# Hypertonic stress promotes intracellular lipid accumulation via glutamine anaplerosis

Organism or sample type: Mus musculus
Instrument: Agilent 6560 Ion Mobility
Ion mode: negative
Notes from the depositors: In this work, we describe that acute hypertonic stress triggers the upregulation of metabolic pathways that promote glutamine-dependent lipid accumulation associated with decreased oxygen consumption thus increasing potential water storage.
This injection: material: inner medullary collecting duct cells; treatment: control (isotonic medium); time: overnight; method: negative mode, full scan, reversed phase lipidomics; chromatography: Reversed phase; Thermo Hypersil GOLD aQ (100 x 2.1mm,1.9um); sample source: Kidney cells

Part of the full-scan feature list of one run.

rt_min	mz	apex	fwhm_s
0.62	286.9934	8.1e3	10
0.63	381.3370	1.2e4	12
0.63	273.0100	7.6e3	44
0.63	241.0043	7.6e3	15
0.70	283.0038	8.7e3	22
0.75	483.0160	7.7e3	30
0.90	254.9879	8.1e3	47
0.90	994.9350	7.7e3	23
0.91	280.9999	7.5e3	30
0.95	242.9894	7.7e3	15
0.98	286.9988	8.4e3	25
1.00	289.0064	7.8e3	32
1.08	515.0209	7.9e3	22
1.11	200.0562	1.4e4	6
1.11	110.0244	1.1e4	8
1.11	151.0488	9.8e3	7
1.13	125.0349	1.2e4	7
1.13	133.0149	1.2e4	8
1.13	232.0586	9.3e3	5
1.13	271.0703	7.7e3	6
1.15	172.1213	1.6e4	7
1.15	130.0870	1.2e4	6
1.15	164.0387	1.0e4	5
1.15	214.0482	8.3e3	6
1.16	147.0448	1.5e4	7
1.16	189.0571	1.2e4	6
1.16	165.0209	1.0e4	11
1.18	203.0337	7.7e3	4
1.21	187.0416	1.5e4	6
1.21	214.1443	1.0e4	6
1.23	187.0971	1.7e4	7
1.28	177.0553	1.2e4	11
1.30	273.0136	7.7e3	10
1.31	369.2281	1.2e4	11
1.31	351.2169	7.5e3	18
1.35	339.0065	7.9e3	37
1.41	271.2061	1.1e4	6
1.41	269.0005	9.2e3	18
1.41	270.2076	8.6e3	6
1.41	236.9973	7.9e3	34
1.43	276.9956	8.5e3	12
1.43	301.0043	8.1e3	24
1.43	321.0070	7.8e3	23
1.45	283.1105	1.5e4	6
1.45	226.9962	1.1e4	38
1.45	273.0107	9.5e3	26
1.45	281.0000	7.7e3	18
1.46	315.1375	1.8e4	7
1.46	363.0092	7.6e3	24
1.48	309.1706	1.1e4	8
1.48	323.0102	1.0e4	33
1.48	341.0049	1.0e4	35
1.48	286.9994	8.3e3	22
1.49	291.0061	1.4e4	32
1.51	269.0027	8.0e3	12
1.54	195.1385	1.5e4	10
1.59	401.0110	7.5e3	11
1.76	478.3013	8.6e3	17
1.79	279.1962	7.8e3	14
1.88	130.9657	1.5e4	47
1.93	174.9554	1.4e4	44
2.13	180.9737	8.9e3	44
2.82	180.9889	7.5e3	74
2.92	355.0165	1.1e4	20
2.94	279.1959	7.7e3	41
2.99	204.9903	9.4e3	67
2.99	241.0061	9.2e3	33
2.99	244.9964	7.8e3	10
3.00	257.0022	8.4e3	69
3.04	192.9901	9.0e3	74
3.04	317.0032	8.7e3	18
3.05	478.3013	1.2e4	27
3.05	242.9895	1.1e4	62
3.07	276.9943	9.4e3	33
3.07	224.9974	7.9e3	43
3.12	304.9974	8.6e3	7
3.15	307.0016	1.2e4	60
3.15	245.0006	8.9e3	25
3.15	302.9998	8.1e3	6
3.19	298.9984	9.4e3	54
3.19	375.0060	8.7e3	18
3.20	339.0053	1.3e4	55
3.20	437.0156	1.2e4	51
3.20	283.0007	1.0e4	38
3.20	335.0022	1.0e4	47
3.20	321.0065	9.5e3	65
3.20	313.0027	9.1e3	40
3.20	241.0086	7.6e3	20
3.22	391.0039	1.3e4	52
3.22	522.3273	1.1e4	19
3.22	324.9990	9.6e3	22
3.22	262.9984	8.3e3	16
3.24	415.0138	1.1e4	36
3.24	246.9996	1.1e4	52
3.25	299.0005	8.2e3	14
3.25	461.0132	8.0e3	8
3.27	324.9979	1.1e4	33
3.27	269.0003	1.1e4	59
3.27	289.0064	9.5e3	66
3.27	371.0076	9.2e3	58
3.27	254.9868	8.9e3	34
3.29	331.0023	1.0e4	53
3.29	280.9983	1.0e4	41
3.30	369.0021	1.4e4	29
3.30	301.0023	1.0e4	48
3.30	439.0118	7.9e3	21
3.32	264.9921	1.1e4	47
3.32	274.9969	9.8e3	56
3.32	327.0008	9.6e3	58
3.34	487.0174	1.3e4	45
3.34	359.0004	1.2e4	61
3.34	353.0052	9.3e3	31
3.34	315.0026	7.6e3	31
3.35	423.0087	1.5e4	48
3.35	357.0016	1.3e4	49
3.35	397.0131	1.0e4	26
3.35	294.9996	9.0e3	38
3.35	303.0022	7.8e3	10
3.37	319.0008	1.2e4	66
3.37	431.0113	1.0e4	50
3.37	284.9988	9.5e3	57
3.37	333.0066	8.7e3	49
3.39	497.0191	1.2e4	48
3.39	469.0209	1.1e4	27
3.40	515.0184	1.3e4	44
3.40	401.0083	1.3e4	54
3.40	551.0231	1.1e4	41
3.40	477.0169	1.1e4	46
3.40	395.0084	1.0e4	53
3.40	559.0242	1.0e4	43
3.40	363.0065	1.0e4	54
3.40	409.0051	9.1e3	38
3.40	305.0194	8.0e3	18
3.40	637.0320	7.6e3	19
3.42	565.0226	1.2e4	40
3.42	473.0108	1.2e4	43
3.42	286.9976	1.1e4	59
3.42	453.0124	1.1e4	35
3.42	575.0257	9.5e3	47
3.42	329.0033	9.2e3	43
3.42	345.0062	8.8e3	40
3.42	343.0038	8.7e3	48
3.42	365.0107	8.3e3	47
3.44	445.0131	1.1e4	50
3.44	599.0276	1.1e4	17
3.44	407.0068	1.0e4	43
3.44	495.0165	1.0e4	38
3.44	397.0088	1.0e4	20
3.44	485.0150	9.9e3	46
3.44	427.0119	9.1e3	49
3.44	230.9872	7.6e3	56
3.45	537.0188	1.2e4	43
3.45	439.0080	1.2e4	29
3.45	243.1598	1.2e4	16
3.45	545.0207	1.1e4	42
3.45	421.0103	1.1e4	51
3.45	593.0280	1.1e4	26
3.45	317.0016	9.9e3	38
3.45	479.0199	9.8e3	50
3.45	609.0282	9.8e3	42
3.45	517.0174	9.7e3	45
3.45	304.9970	9.5e3	8
3.45	244.9839	8.6e3	15
3.47	433.0115	1.4e4	50
3.47	661.0315	1.3e4	34
3.47	693.0346	1.1e4	36
3.47	467.0136	1.1e4	50
3.47	389.0060	1.1e4	44
3.47	563.0228	1.0e4	45
3.47	463.0148	1.0e4	54
3.47	499.0165	1.0e4	49
3.47	665.0331	9.7e3	35
3.47	367.0064	9.6e3	50
3.47	361.0078	9.5e3	53
3.47	691.0341	9.2e3	40
3.47	457.0123	9.2e3	44
3.47	573.0239	9.1e3	45
3.47	425.0100	8.4e3	31
3.49	465.0153	1.2e4	52
3.49	505.0147	1.2e4	41
3.49	569.0222	1.2e4	37
3.49	561.0255	1.2e4	44
3.49	377.0067	1.2e4	30
3.49	369.0030	1.1e4	39
3.49	583.0258	1.1e4	39
3.49	535.0185	1.1e4	42
3.49	385.0076	1.1e4	55
3.49	511.0207	1.1e4	47
3.49	587.0225	1.0e4	39
3.49	673.0325	1.0e4	33
3.49	297.0001	9.1e3	48
3.49	393.0077	9.0e3	49
3.49	721.0390	8.7e3	38
3.49	347.0054	8.0e3	37
3.49	735.0399	7.9e3	45
3.49	783.0413	7.9e3	45
3.50	483.0133	1.2e4	31
3.50	601.0267	1.2e4	39
3.50	611.0278	1.2e4	39
3.50	337.0001	1.1e4	35
3.50	641.0314	1.1e4	45
3.50	379.0063	1.1e4	44
3.50	387.0128	1.0e4	59
3.50	697.0355	9.9e3	34
3.50	655.0319	9.9e3	39
3.50	647.0296	9.8e3	36
3.50	705.0362	9.5e3	40
3.50	649.0298	9.3e3	39
3.50	653.0321	9.3e3	39
3.50	276.9941	9.3e3	47
3.50	553.0205	9.2e3	46
3.52	469.0154	1.2e4	30
3.52	383.0102	1.1e4	60
3.52	645.0287	1.1e4	37
3.52	637.0273	1.0e4	29
3.52	441.0085	9.9e3	45
3.52	543.0235	9.4e3	47
3.52	685.0348	8.0e3	40
3.54	355.0113	1.2e4	50
3.54	415.0110	1.1e4	14
3.54	501.0158	1.1e4	24
3.54	492.3169	1.0e4	13
3.54	711.0358	9.9e3	39
3.54	727.0362	9.4e3	41
3.54	475.0165	9.3e3	47
3.54	751.0407	9.1e3	36
3.54	797.0435	8.1e3	42
3.54	244.9959	7.9e3	8
3.55	471.0126	1.2e4	42
3.55	451.0124	1.2e4	50
3.55	619.0261	1.1e4	39
3.55	509.0190	1.1e4	44
3.55	555.0197	1.1e4	39
3.55	595.0246	1.1e4	43
3.55	533.0201	1.0e4	43
3.55	375.0011	1.0e4	36
3.55	403.0106	9.7e3	53
3.55	521.0174	9.7e3	38
3.55	663.0298	9.5e3	37
3.55	585.0236	9.2e3	45
3.55	603.0273	9.2e3	40
3.55	657.0338	9.1e3	40
3.55	625.0311	9.1e3	39
3.55	737.0403	8.7e3	39
3.55	769.0424	7.8e3	42
3.55	799.0456	7.7e3	45
3.57	435.0112	1.2e4	44
3.57	633.0292	1.1e4	37
3.57	481.0147	1.1e4	47
3.57	447.0164	1.0e4	54
3.57	701.0371	1.0e4	23
3.57	513.0192	1.0e4	48
3.57	491.0140	9.9e3	36
3.57	623.0293	9.6e3	41
3.57	507.0182	9.3e3	45
3.57	459.0144	9.1e3	46
3.57	755.0406	8.9e3	38
3.57	699.0363	8.6e3	40
3.57	667.0339	8.5e3	31
3.57	791.0428	8.3e3	40
3.57	785.0445	8.1e3	43
3.57	823.0451	7.6e3	37
3.59	581.0229	1.1e4	40
3.59	503.0166	1.1e4	47
3.59	399.0096	1.0e4	54
3.59	381.0066	1.0e4	43
3.59	411.0096	1.0e4	42
3.59	627.0283	9.7e3	45
3.59	689.0357	9.6e3	41
3.59	541.0223	9.5e3	47
3.59	635.0293	9.3e3	43
3.59	280.9961	8.9e3	13
3.59	787.0433	8.4e3	39
3.59	853.0486	7.6e3	38
3.59	809.0441	7.5e3	44
3.60	531.0193	1.2e4	41
3.60	417.0103	1.1e4	52
3.60	525.0212	1.0e4	45
3.60	695.0330	1.0e4	35
3.60	429.0112	9.7e3	26
3.60	571.0227	8.4e3	35
3.60	293.1758	8.3e3	22
3.60	713.0342	8.2e3	40
3.60	739.0401	8.2e3	42
3.60	749.0405	7.9e3	43
3.60	789.0436	7.9e3	46
3.60	731.0379	7.7e3	46
3.62	257.1751	1.3e4	11
3.62	443.0123	1.0e4	45
3.62	615.0264	1.0e4	41
3.62	621.0295	9.9e3	37
3.62	489.0144	9.9e3	44
3.62	639.0318	9.7e3	45
3.62	599.0234	9.7e3	26
3.62	617.0266	9.5e3	39
3.62	241.0048	9.0e3	23
3.62	759.0396	8.4e3	38
3.62	841.0455	8.1e3	36
3.62	795.0439	7.7e3	44
3.63	629.0286	1.1e4	42
3.63	675.0341	1.0e4	37
3.63	743.0389	9.2e3	39
3.63	681.0325	8.6e3	37
3.63	345.0016	8.5e3	6
3.65	613.0256	1.0e4	44
3.65	557.0229	9.9e3	42
3.65	679.0324	9.8e3	40
3.65	701.0340	9.0e3	21
3.65	763.0408	8.1e3	40
3.67	519.0209	1.2e4	45
3.67	493.0184	1.0e4	45
3.67	659.0316	1.0e4	38
3.67	461.0154	8.6e3	50
3.67	264.9948	8.2e3	13
3.67	309.1729	8.2e3	13
3.68	541.0259	9.7e3	8
3.68	397.0063	9.2e3	15
3.68	779.0431	7.5e3	38
3.72	295.2273	1.3e4	16
3.73	337.0030	1.0e4	10
3.75	607.0286	9.3e3	45
3.77	194.0819	1.1e4	7
3.77	254.9870	8.3e3	8
3.82	271.1908	1.6e4	8
3.85	226.9962	1.2e4	289
3.85	929.6479	9.3e3	19
3.85	959.5963	8.7e3	11
3.87	421.2253	9.7e3	11
3.87	499.3038	9.7e3	17
3.92	556.3288	1.1e4	13
3.93	173.0452	1.8e4	16
3.93	161.0451	1.8e4	13
3.93	174.9557	1.2e4	19
3.93	1382.9966	1.1e4	11
3.93	620.3997	9.3e3	13
3.95	481.2570	1.4e4	15
3.95	162.9825	1.0e4	50
3.95	245.1024	9.0e3	18
3.95	187.0605	8.8e3	18
3.95	782.5730	8.1e3	14
3.95	634.3822	8.0e3	14
3.97	973.6326	2.1e4	10
3.97	231.0869	1.1e4	18
3.97	159.0659	1.0e4	17
3.97	606.3847	9.8e3	15
3.97	618.3849	8.9e3	13
3.97	273.0148	8.7e3	19
3.97	648.3959	8.3e3	11
3.98	145.0503	1.9e4	14
3.98	528.2734	9.6e3	12
4.00	1073.6635	7.6e3	13
4.03	285.2066	1.5e4	12
4.03	452.2760	1.3e4	14
4.03	241.0081	1.0e4	100
4.03	562.3149	9.0e3	21
4.07	911.5961	1.6e4	12
4.08	321.2424	1.2e4	19
4.08	265.1472	1.1e4	9
4.08	297.1529	1.0e4	12
4.08	424.2463	7.6e3	9
4.10	985.6114	2.1e4	13
4.13	552.3078	7.9e3	14
4.18	566.3106	1.2e4	14
4.18	578.3533	1.0e4	10
4.20	295.2273	2.1e4	13
4.22	297.2429	1.4e4	23
4.23	389.2550	1.4e4	10
4.25	961.6116	1.9e4	19
4.25	616.3267	1.6e4	11
4.25	405.2866	8.5e3	10
4.27	1025.5625	8.7e3	9
4.28	993.5930	8.5e3	11
4.33	528.3061	1.6e4	17
4.33	299.2221	1.3e4	9
4.35	405.0105	7.8e3	7
4.38	312.1716	7.5e3	18
4.40	347.2586	9.5e3	12
4.41	498.3193	1.9e4	10
4.41	568.2655	1.1e4	20
4.41	1001.5620	9.9e3	16
4.43	437.0173	8.6e3	38
4.43	466.2938	8.3e3	9
4.45	409.2370	9.7e3	10
4.55	571.2889	1.3e4	11
4.55	528.3004	1.1e4	14
4.58	269.2119	9.2e3	19
4.58	276.9951	7.6e3	36
4.60	273.0087	8.1e3	23
4.61	524.3346	2.0e4	13
4.61	488.2783	1.0e4	21
4.61	280.9969	7.9e3	9
4.63	552.3291	1.8e4	16
4.63	488.3220	1.6e4	10
4.63	534.3274	1.1e4	10
4.63	369.0031	8.2e3	23
4.63	274.9983	7.8e3	56
4.65	313.2377	9.7e3	13
4.66	559.3738	9.1e3	10
4.68	289.0077	8.8e3	82
4.70	369.0031	8.4e3	18
